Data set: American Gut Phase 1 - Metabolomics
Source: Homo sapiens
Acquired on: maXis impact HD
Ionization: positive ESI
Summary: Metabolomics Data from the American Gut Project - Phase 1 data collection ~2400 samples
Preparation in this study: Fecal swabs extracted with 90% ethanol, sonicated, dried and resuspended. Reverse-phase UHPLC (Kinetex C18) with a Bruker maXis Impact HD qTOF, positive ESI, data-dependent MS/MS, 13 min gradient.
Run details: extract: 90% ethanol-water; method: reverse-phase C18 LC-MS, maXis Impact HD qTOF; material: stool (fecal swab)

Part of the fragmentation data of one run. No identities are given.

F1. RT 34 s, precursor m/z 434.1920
111.0509[9]; 126.0540[9]; 156.0841[8]; 157.0806[8]; 168.1122[6]; 169.0983[15]; 174.0038[8]; 177.9974[6]; 181.1008[5]; 187.9788[9]; 203.0835[8]; 213.1184[7]; 227.1138[6]; 235.1355[6]; 243.0148[7]; 252.0443[6]; 252.0833[6]; 266.0974[7]; 272.1473[5]; 279.1200[8]; 280.0158[6]; 285.0671[6]; 289.1792[7]; 305.1086[5]; 308.2088[6]; 323.0228[6]; 340.0421[5]; 348.0484[11]; 355.0692[5]; 360.9127[5]; 371.4162[6]; 371.9195[6]; 405.2844[6]; 412.0256[6]; 415.1357[8]; 434.1868[100]

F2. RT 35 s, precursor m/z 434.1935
124.0867[6]; 127.0853[5]; 129.1338[8]; 140.0646[10]; 151.0886[9]; 163.1437[9]; 169.0948[14]; 176.0859[13]; 192.0851[10]; 201.0610[12]; 202.1361[6]; 202.9736[5]; 211.1025[8]; 222.9488[6]; 232.9782[8]; 234.1261[8]; 235.0588[6]; 250.9213[7]; 257.2001[6]; 258.0504[7]; 272.0839[6]; 272.1378[8]; 284.2682[8]; 293.1116[9]; 296.1276[5]; 315.1266[7]; 323.1455[6]; 334.9425[9]; 348.0181[7]; 363.1199[5]; 375.0984[8]; 375.1599[9]; 395.9749[7]; 409.1837[6]; 417.1837[6]; 434.1910[100]

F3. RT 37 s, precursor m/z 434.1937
120.0754[46]; 122.1048[28]; 130.0824[43]; 150.0076[34]; 159.0558[43]; 169.0954[100]; 170.0993[46]; 188.9723[51]; 193.1451[35]; 197.0202[35]; 201.0695[51]; 209.0743[43]; 229.1113[29]; 231.1119[32]; 253.0740[40]; 258.1931[37]; 267.1795[68]; 274.0880[37]; 278.9695[51]; 279.0293[28]; 285.1227[29]; 302.0062[26]; 307.0154[34]; 330.8508[29]; 347.1887[26]; 350.2294[29]; 377.0009[40]; 384.9543[40]; 387.2473[65]; 391.0288[31]; 392.1797[63]; 394.9650[37]; 403.2122[54]; 410.0672[28]; 417.0940[31]; 419.1376[55]

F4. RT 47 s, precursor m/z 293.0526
133.0165[10]; 151.0299[7]; 156.9940[5]; 162.1201[11]; 163.0247[4]; 171.0314[5]; 171.1363[5]; 177.0409[24]; 181.0265[7]; 181.0957[7]; 192.1006[7]; 195.0521[18]; 197.9541[4]; 203.0765[7]; 207.0374[6]; 210.9944[6]; 221.0722[12]; 222.0125[6]; 225.0570[10]; 230.1027[5]; 239.0787[14]; 239.1098[5]; 245.0257[7]; 245.8777[6]; 247.0590[13]; 249.0431[7]; 258.0540[8]; 265.0588[100]; 266.1139[7]; 271.0571[4]; 271.1934[5]; 279.0143[8]; 281.9718[5]; 286.9162[5]; 291.1238[7]; 293.0537[5]

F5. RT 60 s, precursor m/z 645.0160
202.0791[46]; 289.0818[75]; 291.0312[48]; 306.9469[33]; 353.2462[79]; 360.9747[44]; 384.4544[100]; 398.0081[54]; 404.0168[50]; 412.8473[46]; 414.4507[42]; 431.8638[52]; 434.1140[52]; 437.9998[56]; 441.2294[33]; 466.8754[44]; 481.2112[33]; 498.5475[58]; 502.0374[33]; 514.0070[50]; 546.2919[50]; 582.6924[52]; 587.1871[50]; 627.6812[63]; 638.9622[48]

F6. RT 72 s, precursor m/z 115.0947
75.0216[27]; 90.9472[100]; 108.9627[17]; 115.0936[79]

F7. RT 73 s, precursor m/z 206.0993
118.0661[12]; 119.0682[3]; 130.0650[3]; 131.0732[5]; 132.0821[6]; 142.0645[5]; 142.9962[6]; 143.0719[5]; 144.0805[14]; 145.0904[2]; 146.0593[52]; 147.0682[7]; 158.0808[3]; 159.0939[7]; 160.0396[3]; 160.0818[3]; 169.0527[4]; 176.9902[4]; 179.9702[3]; 180.0733[4]; 184.9713[4]; 186.9579[3]; 188.0372[2]; 188.0706[100]; 189.0347[5]; 189.0742[9]; 206.0985[5]

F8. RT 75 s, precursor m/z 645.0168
80.9466[34]; 218.9123[38]; 248.0687[26]; 274.0566[33]; 285.1603[41]; 305.9037[48]; 357.1559[26]; 359.9822[38]; 370.9258[38]; 381.1746[42]; 392.7055[47]; 577.0539[26]; 603.0164[29]; 640.8333[32]; 645.0151[100]

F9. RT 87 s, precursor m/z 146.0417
86.9770[17]; 104.0291[24]; 110.0298[14]; 114.9700[25]; 118.0673[30]; 120.0242[26]; 122.9762[14]; 126.0452[76]; 133.0338[41]; 134.9733[11]; 135.0491[20]; 146.0439[100]

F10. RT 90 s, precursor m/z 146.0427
93.0704[20]; 100.9898[21]; 104.1341[23]; 113.0359[26]; 122.0183[24]; 126.0449[83]; 128.0433[22]; 133.0319[26]; 135.0477[82]; 137.0133[43]; 142.0328[32]; 144.0075[16]; 146.0411[100]

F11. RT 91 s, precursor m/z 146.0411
99.0981[19]; 104.0310[14]; 113.0360[19]; 117.0417[20]; 120.0259[20]; 126.0441[39]; 128.9500[20]; 133.0320[55]; 135.0497[43]; 146.0427[100]

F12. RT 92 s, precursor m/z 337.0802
147.0322[9]; 151.0103[5]; 164.0298[8]; 169.0385[8]; 177.0429[9]; 183.0440[8]; 183.0731[8]; 195.0570[19]; 204.0436[7]; 204.1807[8]; 207.0546[9]; 221.0653[16]; 221.0927[9]; 222.0491[5]; 225.0669[6]; 226.9844[8]; 233.0716[6]; 237.0147[12]; 239.0880[8]; 246.0943[11]; 247.0814[15]; 251.0780[18]; 252.8614[8]; 261.0761[14]; 265.0906[8]; 280.0279[7]; 285.0653[6]; 291.0765[100]; 292.0739[9]; 292.8798[7]; 293.0634[7]; 307.9802[11]; 309.0508[7]

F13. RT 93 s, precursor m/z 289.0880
114.9883[1]; 115.0094[1]; 143.9670[1]; 150.0659[1]; 155.0483[1]; 177.9345[1]; 185.0593[1]; 199.0865[1]; 201.8877[1]; 204.8878[1]; 207.0494[1]; 215.1036[1]; 220.9347[1]; 221.0739[1]; 228.8936[1]; 231.0856[9]; 236.0559[1]; 243.1090[1]; 252.1732[1]; 273.0238[1]; 273.2661[1]; 280.9142[1]; 289.0896[100]

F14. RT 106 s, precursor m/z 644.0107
132.0191[5]; 196.0949[6]; 197.0141[6]; 287.9625[6]; 292.1237[10]; 355.0403[8]; 369.0028[8]; 385.0388[12]; 451.1821[6]; 474.8553[7]; 491.7187[7]; 494.8540[6]; 530.8565[6]; 543.1671[6]; 547.9743[12]; 553.7198[8]; 557.8482[5]; 584.5132[7]; 589.0408[7]; 592.6422[8]; 602.0152[5]; 602.1102[7]; 604.0037[6]; 615.9198[8]; 619.9850[6]; 622.0214[12]; 631.0239[7]; 640.9985[14]; 644.0088[100]

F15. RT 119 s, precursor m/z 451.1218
83.0575[7]; 144.0805[9]; 161.0967[6]; 167.0797[6]; 196.0841[6]; 205.0476[6]; 214.9364[5]; 229.9584[10]; 251.0838[5]; 263.0553[6]; 277.0934[5]; 283.1142[6]; 289.0582[5]; 289.0948[7]; 303.1418[5]; 304.2021[6]; 322.1043[9]; 331.1714[9]; 332.0426[6]; 371.1711[5]; 391.2073[10]; 393.9672[6]; 400.4132[7]; 423.0826[5]; 427.4071[6]; 449.0579[7]; 449.2360[6]; 451.1216[100]

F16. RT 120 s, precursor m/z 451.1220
116.0493[7]; 133.0207[9]; 138.0470[7]; 165.0570[7]; 167.0773[6]; 169.0183[6]; 193.0443[8]; 195.0798[9]; 199.0716[6]; 219.0245[7]; 230.0295[12]; 260.0965[8]; 270.1666[9]; 273.1085[10]; 277.0908[6]; 282.0968[6]; 284.1750[9]; 299.1147[6]; 321.1136[6]; 338.9741[7]; 339.7961[6]; 353.0649[9]; 368.0388[8]; 371.1581[9]; 380.1242[8]; 381.0380[6]; 381.3394[9]; 387.9240[6]; 396.4160[8]; 399.9702[6]; 421.4470[6]; 427.1678[6]; 437.1943[6]; 449.2015[6]; 449.2781[7]; 451.1196[100]

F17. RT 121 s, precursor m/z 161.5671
97.0645[9]; 100.9943[17]; 104.0305[7]; 113.0352[18]; 116.9698[7]; 119.0025[38]; 122.0179[7]; 126.0453[42]; 132.0606[6]; 134.9949[5]; 137.0077[7]; 138.0179[8]; 139.0513[88]; 140.0551[22]; 143.0012[6]; 145.0163[8]; 148.0592[100]; 151.0292[6]

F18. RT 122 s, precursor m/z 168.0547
74.9501[1]; 84.9593[5]; 87.8791[1]; 102.9676[1]; 113.0375[2]; 114.9637[1]; 116.9586[2]; 120.9791[1]; 121.0205[1]; 122.0364[1]; 126.0450[7]; 126.9710[1]; 133.0347[2]; 134.0305[1]; 135.0507[3]; 137.0078[1]; 139.0527[9]; 139.1851[2]; 143.9634[1]; 146.0402[2]; 148.0573[13]; 151.0293[3]; 155.0409[1]; 158.0066[1]; 163.0271[2]; 168.0550[100]

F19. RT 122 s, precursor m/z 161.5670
98.9875[7]; 100.9906[7]; 113.0354[8]; 114.1288[8]; 115.0260[8]; 117.9781[7]; 126.0439[91]; 134.8698[10]; 135.0471[24]; 136.0518[11]; 138.9837[8]; 139.0515[78]; 139.8862[7]; 140.0892[6]; 143.0030[11]; 145.0179[40]; 148.0571[100]; 152.0605[11]; 158.9231[16]

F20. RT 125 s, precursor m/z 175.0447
99.0813[4]; 129.0171[4]; 131.9734[4]; 132.9764[4]; 133.0352[5]; 133.9371[3]; 140.0394[6]; 146.0429[12]; 151.9398[3]; 155.0500[21]; 158.8181[4]; 175.0451[100]

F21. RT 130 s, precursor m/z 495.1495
109.0644[3]; 183.1090[5]; 200.0400[4]; 227.0202[3]; 236.9140[3]; 245.1789[3]; 261.0394[4]; 287.0516[4]; 303.1341[6]; 305.1480[4]; 319.1277[4]; 321.1146[4]; 331.1653[4]; 337.1853[4]; 337.9877[5]; 357.6572[7]; 362.0976[5]; 367.1204[5]; 375.1612[4]; 375.1975[16]; 376.2082[5]; 376.2406[8]; 383.1401[4]; 403.2418[4]; 403.8975[5]; 407.8021[6]; 411.1474[4]; 433.0778[6]; 446.2014[4]; 451.0529[5]; 451.1833[4]; 462.0191[4]; 473.1039[4]; 493.0722[5]; 493.1949[10]; 495.1465[100]

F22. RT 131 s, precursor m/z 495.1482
107.0472[3]; 117.9956[2]; 147.1164[2]; 168.9574[3]; 185.0492[2]; 188.8064[2]; 197.0477[2]; 201.1001[2]; 203.0582[2]; 234.9205[2]; 239.0880[4]; 249.1323[2]; 275.0592[2]; 277.0627[2]; 281.0492[2]; 296.1139[2]; 365.1673[2]; 369.6561[3]; 375.2003[5]; 376.1964[3]; 379.0299[2]; 390.1505[4]; 397.1286[2]; 398.1214[2]; 407.1120[4]; 413.1612[2]; 415.1932[5]; 435.1502[2]; 451.3638[2]; 462.2203[2]; 472.1418[3]; 492.1974[3]; 493.1819[2]; 493.2122[3]; 493.3137[2]; 495.1484[100]

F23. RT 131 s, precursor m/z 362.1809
88.0743[50]; 158.0909[60]; 185.0635[84]; 217.0979[100]; 238.0478[45]; 257.0806[76]; 272.8945[58]; 275.1034[63]; 277.9795[42]; 288.8917[50]; 290.0850[82]; 300.1336[50]; 304.1105[53]; 309.9918[50]; 320.9979[84]; 333.0359[58]; 338.0944[42]; 346.2611[84]

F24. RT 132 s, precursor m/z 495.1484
81.0718[2]; 84.0801[1]; 109.0647[1]; 120.0785[1]; 156.0681[1]; 163.0798[2]; 171.0270[1]; 193.0484[2]; 213.1378[2]; 235.0767[2]; 238.0815[2]; 247.0304[1]; 262.1065[1]; 263.0786[1]; 277.0658[1]; 283.1167[2]; 290.9166[2]; 293.1060[4]; 332.0260[1]; 339.0087[2]; 375.1952[4]; 376.1922[2]; 406.2458[1]; 406.7069[1]; 416.2956[1]; 422.9915[1]; 432.2068[1]; 437.2350[2]; 455.9100[1]; 465.0519[2]; 474.2347[1]; 475.5742[2]; 480.2174[2]; 482.9204[2]; 493.1944[4]; 495.1495[100]

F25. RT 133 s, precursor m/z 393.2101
86.1057[13]; 97.0646[13]; 170.0813[8]; 176.0696[7]; 177.1146[7]; 181.1364[11]; 182.0829[11]; 190.0883[7]; 193.0813[8]; 199.1135[6]; 201.1228[9]; 219.0635[12]; 234.1182[6]; 250.9278[8]; 254.0083[7]; 282.0354[16]; 288.0513[7]; 290.9235[7]; 300.1033[8]; 301.1168[7]; 308.1122[5]; 320.0702[6]; 322.0313[7]; 327.9295[14]; 349.0061[10]; 350.9428[5]; 357.8958[8]; 368.9801[6]; 369.0424[11]; 371.0983[11]; 391.1946[11]; 391.2503[7]; 393.2130[100]

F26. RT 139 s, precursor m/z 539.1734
86.0928[1]; 174.9674[2]; 176.9580[2]; 195.0499[1]; 199.1257[1]; 201.0357[1]; 228.0958[2]; 229.0462[1]; 230.1048[2]; 237.0593[2]; 239.0863[2]; 263.0949[1]; 264.1449[1]; 293.1277[1]; 311.9454[1]; 313.0557[1]; 323.1049[1]; 328.1731[2]; 336.1701[1]; 341.1229[2]; 355.0189[1]; 363.0169[2]; 387.0977[2]; 416.9915[2]; 417.2011[2]; 419.2256[10]; 420.2350[3]; 436.0939[2]; 437.2504[2]; 439.2300[2]; 453.1498[1]; 460.2057[1]; 497.9236[1]; 506.5663[1]; 536.2316[2]; 539.1747[100]

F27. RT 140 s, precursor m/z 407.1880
79.0556[5]; 104.0546[7]; 121.0812[7]; 205.9870[7]; 206.0840[7]; 216.1849[7]; 227.0452[5]; 230.1170[5]; 235.0896[4]; 237.0287[4]; 238.0412[4]; 239.0409[6]; 243.0452[5]; 244.0390[5]; 244.1314[5]; 247.1069[4]; 258.0862[4]; 261.1360[6]; 278.8144[7]; 282.8806[4]; 293.1307[7]; 307.1635[6]; 321.8948[3]; 329.2013[4]; 330.1223[4]; 343.1425[8]; 373.7450[7]; 385.0525[5]; 390.1469[4]; 390.1815[7]; 391.1952[10]; 405.1580[7]; 405.2093[10]; 407.1884[100]

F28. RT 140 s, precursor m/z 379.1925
76.0362[3]; 116.0713[3]; 130.1431[3]; 132.9860[3]; 136.0535[3]; 150.0568[4]; 159.1464[3]; 164.0859[2]; 178.9939[3]; 180.1794[2]; 185.0210[3]; 194.0575[4]; 196.1974[6]; 206.7657[3]; 207.0417[3]; 208.0999[3]; 216.0733[3]; 227.9897[3]; 234.9990[3]; 246.0484[4]; 249.0442[3]; 258.0250[3]; 266.1312[3]; 271.1230[3]; 277.1425[3]; 283.1071[4]; 290.0536[4]; 319.1387[42]; 320.1354[8]; 333.0471[4]; 348.1701[3]; 360.2305[2]; 374.3887[4]; 377.0858[8]; 377.1407[100]; 379.1940[44]

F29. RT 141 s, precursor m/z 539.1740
122.0726[1]; 142.9371[2]; 144.0624[1]; 174.0936[1]; 174.1190[1]; 192.1417[1]; 220.0580[1]; 239.0861[2]; 243.0170[1]; 253.8706[1]; 254.0986[1]; 262.1710[1]; 271.0340[2]; 309.1315[1]; 318.0716[1]; 323.0695[1]; 323.3877[1]; 326.2170[1]; 353.1443[1]; 371.9677[1]; 380.8502[1]; 383.3885[1]; 407.1429[1]; 419.2279[14]; 420.2275[4]; 421.2338[1]; 437.2523[4]; 439.2472[2]; 459.2136[2]; 460.3374[1]; 466.1705[1]; 488.0315[2]; 523.2628[1]; 537.1813[2]; 537.2720[3]; 539.1750[100]

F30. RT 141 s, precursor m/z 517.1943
91.0503[3]; 103.0427[3]; 124.0757[4]; 152.0748[3]; 160.0263[2]; 169.1029[3]; 181.0530[2]; 195.1113[3]; 225.0845[4]; 228.9836[3]; 247.0716[3]; 271.0892[3]; 292.0475[2]; 293.1149[2]; 306.1426[2]; 320.0833[2]; 360.1152[5]; 368.0073[3]; 374.1451[3]; 378.0987[3]; 389.0143[3]; 391.2098[2]; 394.1185[2]; 402.1682[4]; 407.1881[3]; 427.0212[2]; 437.2362[100]; 438.1891[4]; 438.2333[17]; 439.2443[12]; 455.2296[3]; 467.7443[5]; 469.1755[3]; 482.2978[2]; 499.1634[3]; 515.2540[3]

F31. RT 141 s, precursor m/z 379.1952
109.0620[3]; 111.0003[3]; 136.0803[4]; 161.0731[5]; 166.0792[4]; 167.0788[3]; 178.0208[3]; 179.0103[3]; 179.0924[3]; 181.0995[4]; 197.9997[3]; 205.0246[3]; 221.0473[4]; 255.2332[4]; 258.1154[4]; 260.1339[4]; 261.0638[3]; 263.1410[3]; 267.8466[3]; 268.1311[6]; 273.1400[3]; 319.1417[11]; 320.1370[6]; 323.0919[5]; 331.0714[3]; 333.1384[3]; 335.1283[4]; 337.0080[3]; 360.0666[2]; 364.0766[3]; 365.1513[3]; 372.7854[3]; 376.3835[3]; 377.0415[3]; 377.1454[27]; 379.1924[100]

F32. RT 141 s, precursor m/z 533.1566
101.0603[3]; 110.0706[4]; 146.0943[3]; 163.0396[3]; 188.9818[5]; 189.1358[3]; 207.0546[9]; 213.0600[3]; 213.1182[3]; 225.0712[3]; 233.0728[3]; 238.1004[3]; 251.0841[6]; 255.0797[3]; 256.1345[3]; 257.1900[3]; 277.0924[6]; 321.1205[6]; 326.1643[3]; 382.1186[3]; 384.2175[3]; 394.2141[3]; 407.1943[3]; 409.1648[6]; 419.2172[3]; 426.0501[3]; 437.2364[100]; 438.2405[23]; 438.4578[3]; 440.4240[3]; 451.2137[9]; 452.2147[5]; 453.2032[10]; 454.2013[9]; 464.1302[4]; 533.1564[40]

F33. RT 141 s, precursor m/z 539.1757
117.0564[3]; 120.0464[2]; 127.0347[3]; 156.0157[14]; 158.0084[2]; 187.1156[3]; 191.0802[3]; 243.0437[4]; 251.9505[2]; 253.0470[3]; 255.1362[2]; 264.0169[2]; 271.0330[9]; 271.1509[3]; 272.0401[5]; 272.9270[3]; 273.0424[2]; 284.0660[2]; 306.1697[3]; 309.9199[2]; 319.1042[2]; 375.1054[3]; 375.2061[4]; 390.1624[3]; 406.1783[3]; 419.2248[14]; 423.1667[3]; 430.5010[3]; 457.1795[2]; 492.1442[3]; 501.0356[2]; 501.1978[3]; 502.2031[2]; 537.1990[4]; 537.2398[7]; 539.1736[100]

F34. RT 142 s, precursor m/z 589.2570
118.9339[10]; 132.9949[8]; 139.0767[7]; 156.0117[7]; 197.1219[9]; 244.0229[8]; 256.9745[7]; 258.1122[9]; 271.0264[12]; 295.0544[9]; 319.0866[9]; 323.0707[7]; 323.1440[13]; 331.1727[8]; 335.0787[9]; 347.9478[9]; 356.1600[9]; 361.1372[7]; 372.6973[12]; 375.1992[16]; 381.1422[8]; 393.2195[19]; 437.2401[10]; 460.3160[11]; 481.2623[16]; 483.2016[11]; 489.1603[7]; 509.5620[12]; 511.1560[8]; 543.6891[8]; 551.3321[9]; 556.5814[11]; 574.3325[7]; 586.4106[7]; 587.2651[8]; 589.2553[100]

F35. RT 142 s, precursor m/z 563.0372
117.0705[3]; 140.0777[2]; 140.1100[3]; 147.1180[2]; 153.1168[3]; 159.0801[3]; 199.9956[2]; 206.0778[2]; 207.0566[3]; 220.0650[2]; 244.9871[2]; 251.0802[3]; 252.0535[3]; 271.0291[7]; 272.0035[3]; 292.1198[4]; 293.0145[100]; 294.0150[11]; 295.0077[6]; 296.2578[3]; 311.0254[11]; 313.0804[2]; 343.1702[3]; 364.0098[2]; 376.0280[3]; 407.7443[2]; 423.2303[3]; 444.0992[2]; 449.0291[4]; 462.8112[2]; 489.0308[2]; 504.0294[3]; 509.0804[3]; 525.9952[2]; 561.2018[3]; 561.2745[4]

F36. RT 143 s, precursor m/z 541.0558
108.0419[3]; 156.0110[54]; 157.0152[5]; 270.9799[3]; 271.0325[100]; 272.0335[14]; 273.0296[6]; 523.2594[3]; 539.1844[4]

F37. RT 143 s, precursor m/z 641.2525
89.0596[17]; 133.0858[23]; 156.0117[13]; 177.1124[10]; 221.1380[3]; 271.0327[14]; 272.0366[2]; 327.2015[2]; 371.2275[100]; 372.2318[16]; 373.2353[2]

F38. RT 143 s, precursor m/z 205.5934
89.0586[3]; 100.9897[3]; 117.0387[3]; 119.0009[4]; 126.0431[9]; 139.0512[4]; 145.0160[10]; 146.0156[2]; 148.0564[18]; 155.0280[4]; 161.0650[59]; 163.0285[23]; 174.0731[4]; 181.0394[8]; 183.0779[100]; 185.0752[3]; 189.0457[10]; 190.0470[3]

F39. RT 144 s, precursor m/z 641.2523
89.0599[12]; 133.0857[15]; 156.0115[8]; 177.1112[10]; 221.1388[3]; 271.0319[9]; 371.2276[100]; 372.2312[17]; 373.2336[3]

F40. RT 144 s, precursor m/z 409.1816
349.1846[12]; 350.1888[2]; 407.1891[100]; 409.1844[27]
